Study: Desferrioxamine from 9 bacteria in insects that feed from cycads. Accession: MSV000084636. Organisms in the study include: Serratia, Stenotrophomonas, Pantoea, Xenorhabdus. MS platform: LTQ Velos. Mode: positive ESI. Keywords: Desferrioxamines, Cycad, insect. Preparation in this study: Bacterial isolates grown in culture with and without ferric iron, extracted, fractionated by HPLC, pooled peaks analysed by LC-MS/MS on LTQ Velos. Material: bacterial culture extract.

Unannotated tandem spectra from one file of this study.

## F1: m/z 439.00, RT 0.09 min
strong (>30%): 324.1546
medium (5-30%): 430.1880 326.1277 229.0466 211.0223
weak (<5%): 296.1347 183.0345

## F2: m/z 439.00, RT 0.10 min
strong (>30%): 324.1554
medium (5-30%): 430.1846 326.1277 229.0465 211.0219
weak (<5%): 296.1333 183.0353

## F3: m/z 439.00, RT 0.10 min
strong (>30%): 324.1559
medium (5-30%): 430.1841 326.1275 229.0473 211.0221
weak (<5%): 296.1348 183.0356

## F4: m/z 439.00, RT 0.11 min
strong (>30%): 324.1545
medium (5-30%): 430.1825 326.1295 229.0471 211.0216
weak (<5%): 296.1367 183.0358

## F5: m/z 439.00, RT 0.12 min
strong (>30%): 324.1558
medium (5-30%): 430.1822 326.1304 229.0479 211.0225
weak (<5%): 296.1386 183.0362

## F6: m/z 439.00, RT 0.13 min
strong (>30%): 324.1566
medium (5-30%): 430.1834 326.1308 229.0482 211.0229
weak (<5%): 296.1376 183.0366

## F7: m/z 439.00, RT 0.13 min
strong (>30%): 324.1566
medium (5-30%): 430.1856 326.1309 229.0491 211.0231
weak (<5%): 296.1400 183.0370

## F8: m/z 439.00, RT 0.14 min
strong (>30%): 324.1556
medium (5-30%): 430.1849 326.1294 229.0499 211.0236
weak (<5%): 296.1372 183.0367

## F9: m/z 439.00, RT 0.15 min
strong (>30%): 324.1577
medium (5-30%): 430.1855 326.1299 229.0506 211.0234
weak (<5%): 296.1378 183.0370

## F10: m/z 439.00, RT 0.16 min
strong (>30%): 324.1566
medium (5-30%): 430.1885 326.1301 229.0494 211.0218
weak (<5%): 296.1393 183.0370

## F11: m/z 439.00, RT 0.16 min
strong (>30%): 324.1563
medium (5-30%): 430.1902 326.1301 229.0495 211.0227
weak (<5%): 296.1408 183.0365

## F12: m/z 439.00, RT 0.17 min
strong (>30%): 324.1566
medium (5-30%): 430.1905 326.1296 229.0498 211.0235
weak (<5%): 296.1423 183.0370
